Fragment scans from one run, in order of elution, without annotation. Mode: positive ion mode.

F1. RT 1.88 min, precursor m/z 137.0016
  77.9873 (32)
  79.0197 (5)
  86.0014 (25)
  86.9914 (34)
  87.9286 (6)
  88.0010 (5)
  95.0092 (100)
  95.9988 (96)
  97.0026 (10)
  104.0155 (63)

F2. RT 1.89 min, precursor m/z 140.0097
  88.9968 (17)
  92.9891 (23)
  97.0070 (100)
  99.0030 (60)
  102.0075 (23)
  104.9585 (25)
  108.9998 (20)
  109.9767 (20)
  117.0098 (32)
  124.9636 (18)

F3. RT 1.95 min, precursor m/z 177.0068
  76.9965 (9)
  86.0032 (29)
  86.9950 (14)
  95.0085 (100)
  96.0052 (29)
  97.0054 (12)
  104.0141 (64)
  116.0050 (11)
  117.0031 (10)
  118.0005 (9)

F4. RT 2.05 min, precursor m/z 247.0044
  125.0020 (17)
  140.9959 (18)
  143.0124 (61)
  143.9835 (21)
  159.0067 (100)
  168.9907 (43)
  171.9048 (13)
  186.9287 (39)
  187.0009 (60)
  189.9157 (13)

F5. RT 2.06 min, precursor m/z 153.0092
  78.9960 (45)
  97.0076 (100)
  109.0120 (27)
  110.0187 (47)
  118.0167 (27)
  123.0078 (42)
  139.0011 (22)
  140.9833 (53)
  141.0178 (61)
  141.9891 (22)

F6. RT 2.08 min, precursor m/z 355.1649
  174.0551 (7)
  212.0705 (4)
  226.0863 (13)
  227.0889 (3)
  255.1130 (2)
  267.1137 (2)
  283.1081 (3)
  309.1223 (2)
  327.1345 (11)
  355.1661 (100)

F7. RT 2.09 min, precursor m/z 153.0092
  78.9975 (27)
  79.0192 (18)
  90.9806 (10)
  97.0074 (100)
  101.0156 (34)
  110.0187 (33)
  118.0163 (19)
  140.9806 (40)
  141.0160 (45)
  141.9857 (10)

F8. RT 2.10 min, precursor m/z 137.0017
  77.9876 (22)
  86.0024 (27)
  86.9914 (80)
  95.0091 (100)
  95.9985 (56)
  97.0045 (6)
  104.0149 (31)
  108.0105 (6)
  116.0058 (18)
  125.0120 (6)

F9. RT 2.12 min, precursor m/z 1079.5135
  147.0456 (4)
  163.0396 (7)
  165.0506 (3)
  349.0714 (31)
  351.0727 (3)
  375.1692 (43)
  376.1753 (8)
  393.1788 (100)
  394.1860 (26)
  727.3542 (4)

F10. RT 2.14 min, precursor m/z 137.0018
  77.9878 (14)
  86.0045 (42)
  86.9914 (81)
  95.0089 (100)
  95.9968 (90)
  97.0029 (24)
  102.9537 (13)
  104.0136 (80)
  116.0056 (24)
  118.9504 (12)

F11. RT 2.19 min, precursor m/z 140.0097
  78.9941 (5)
  97.0077 (100)
  98.9896 (8)
  99.0039 (25)
  100.9893 (6)
  110.0079 (18)
  115.0075 (5)
  117.0142 (5)
  124.9678 (23)
  125.0068 (5)

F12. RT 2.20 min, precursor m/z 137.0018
  77.9859 (40)
  86.0027 (46)
  86.9919 (100)
  87.9996 (13)
  95.0092 (85)
  95.9988 (53)
  97.0006 (14)
  104.0149 (38)
  116.0042 (21)
  125.0121 (16)

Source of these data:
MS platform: Maxis II HD Bruker q-TOF
Run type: standard
Title: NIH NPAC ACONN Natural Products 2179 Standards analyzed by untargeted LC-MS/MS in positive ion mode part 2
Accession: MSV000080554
